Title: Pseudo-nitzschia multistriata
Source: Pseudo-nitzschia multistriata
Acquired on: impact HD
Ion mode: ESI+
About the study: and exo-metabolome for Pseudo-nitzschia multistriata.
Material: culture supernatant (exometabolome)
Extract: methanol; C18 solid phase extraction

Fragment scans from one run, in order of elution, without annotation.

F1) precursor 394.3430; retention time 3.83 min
# peak_mz	norm. int.
71.0375	5
85.0562	6
89.0155	100
90.0196	5
95.0414	4
103.0349	3
105.0285	3
107.0298	12
109.0619	9
117.0303	3
119.0463	5
121.0645	3
123.0416	4
123.0790	6
133.0506	78
134.0546	7
149.0969	3
151.0634	44
151.1149	5
152.0667	4
175.1163	3
177.0838	13
178.0863	4
195.0967	57
196.0992	5
223.0635	2
392.3212	10
394.3372	25

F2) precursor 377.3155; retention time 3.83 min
# peak_mz	norm. int.
69.0217	23
81.0236	27
83.0385	28
85.0563	23
89.0153	100
95.0424	39
100.0701	99
107.0438	32
109.0611	78
117.0320	48
119.0471	41
121.0631	32
123.0421	62
123.0797	28
131.0469	31
133.0508	72
135.0829	22
149.0996	40
151.0638	26
167.9613	33
173.1042	96
175.1187	23
191.1550	22
195.0946	49
198.1588	41
253.0855	22
375.2027	26
375.2786	38

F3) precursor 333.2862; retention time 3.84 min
# peak_mz	norm. int.
81.0231	33
89.0156	90
91.0121	27
93.0256	34
105.0301	30
107.0298	25
109.0619	53
119.0472	26
121.0617	24
123.0783	33
133.0652	23
135.0809	23
147.0836	34
149.0975	25
151.0624	100
151.1143	25
156.0488	35
161.1000	31
163.1178	27
167.9629	50
173.1042	28
189.1377	33
191.1499	27
215.1601	32
231.0779	26
285.2406	66
331.1996	62
331.2676	34

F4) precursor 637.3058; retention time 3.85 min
# peak_mz	norm. int.
147.0834	8
239.0248	4
295.0931	3
337.0102	34
338.0147	4
393.0764	37
394.0796	6
469.1118	8
470.1161	2
525.1768	41
526.1804	11
581.2416	100
582.2447	34
583.2473	7
637.3065	29

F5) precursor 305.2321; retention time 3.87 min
# peak_mz	norm. int.
81.0253	46
83.0405	59
93.0248	37
95.0433	80
97.0593	71
105.0309	30
107.0457	80
109.0610	49
111.0419	54
111.0759	55
114.0510	75
121.0632	68
133.0663	24
135.0826	67
136.0421	35
142.0879	29
147.0823	29
161.0999	28
191.1532	54
209.1663	41
226.1936	100
230.0768	37
232.1008	31
259.2222	42
261.1440	24
274.1411	26
303.1665	33
303.1976	30

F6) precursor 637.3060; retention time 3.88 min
# peak_mz	norm. int.
109.9937	5
124.0125	4
147.0827	8
210.0619	13
223.0708	10
237.0885	4
256.2426	27
257.2464	4
265.1216	4
309.1151	18
323.1324	10
337.0118	25
365.1819	16
380.3434	5
393.0757	27
394.0809	4
409.1748	4
469.1111	6
473.1759	55
525.1771	28
526.1823	6
581.2416	69
582.2450	23
583.2507	5
633.4567	11
634.4589	100
635.4618	35
637.3051	16

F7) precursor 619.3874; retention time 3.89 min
# peak_mz	norm. int.
113.0208	14
161.1004	10
189.1002	35
217.0981	40
221.1309	12
245.0964	18
249.1277	41
277.1248	37
281.1568	11
309.1541	34
393.9615	16
413.9659	12
415.9637	11
433.1483	17
455.9801	18
467.3124	12
475.9861	17
477.9850	34
495.3095	20
499.3422	10
527.3344	19
540.0024	100
541.0052	10
558.0144	29
559.3628	12
565.2462	15
587.3598	20
617.4246	15

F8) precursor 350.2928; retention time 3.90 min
# peak_mz	norm. int.
71.0008	37
72.0328	45
74.0488	15
79.0079	22
81.0238	49
86.0513	30
90.0476	82
91.0099	43
93.0266	55
95.0426	84
105.0291	51
107.0450	67
109.0616	45
119.0474	48
121.0633	41
123.0788	15
131.0495	11
133.0652	37
135.0817	29
137.0980	13
145.0670	15
147.0838	31
149.0994	19
161.1011	11
167.9634	45
280.2464	38
348.1622	39
350.2917	100

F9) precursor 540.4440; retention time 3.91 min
# peak_mz	norm. int.
89.0155	56
90.0186	3
107.0295	3
114.0521	3
128.0706	2
133.0502	100
134.0543	7
177.0833	34
178.0860	2
195.0959	3
221.1145	5
239.1269	7
256.2448	6
282.2617	5
283.1578	10
283.2634	2
327.1875	45
328.1909	7
537.2664	2
537.3391	4
538.3408	3

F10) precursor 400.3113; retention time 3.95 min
# peak_mz	norm. int.
71.0007	21
72.0326	11
90.0471	29
91.0106	100
95.0427	22
105.0292	69
107.0456	11
109.0612	14
117.0313	78
119.0471	21
128.0254	18
129.0333	60
131.0493	91
132.0532	10
133.0656	11
135.0818	13
141.0352	34
143.0514	65
145.0680	17
155.0540	31
157.0698	25
169.0708	13
183.0883	12
215.1197	30
257.1697	52
258.1736	13
330.2657	17
400.3100	65

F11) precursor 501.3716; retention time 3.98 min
# peak_mz	norm. int.
105.0276	2
109.0613	3
117.0325	3
119.0468	2
121.0632	2
123.0031	1
133.0653	2
137.0197	2
137.0968	3
142.0880	2
147.0830	2
151.1138	3
161.1010	1
167.9635	2
171.0878	1
191.0784	1
195.0741	2
273.1652	1
287.1652	5
288.1717	2
289.1806	3
299.1830	2
333.1734	11
335.1712	1
471.2916	2
498.3408	3
499.3548	21
501.3723	100

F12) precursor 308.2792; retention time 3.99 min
# peak_mz	norm. int.
71.9966	47
83.0404	5
88.0328	4
95.0427	10
100.0339	10
109.0608	9
114.0524	18
123.0792	6
128.0702	23
129.9917	6
137.9684	5
142.0887	23
147.0219	34
156.1070	17
168.1077	5
170.1245	11
184.1418	4
198.1625	5
212.1771	7
226.1941	4
228.2092	100
229.1101	19
229.2132	9
240.2093	4
270.2593	4
306.2051	4
306.2646	4
308.2795	45
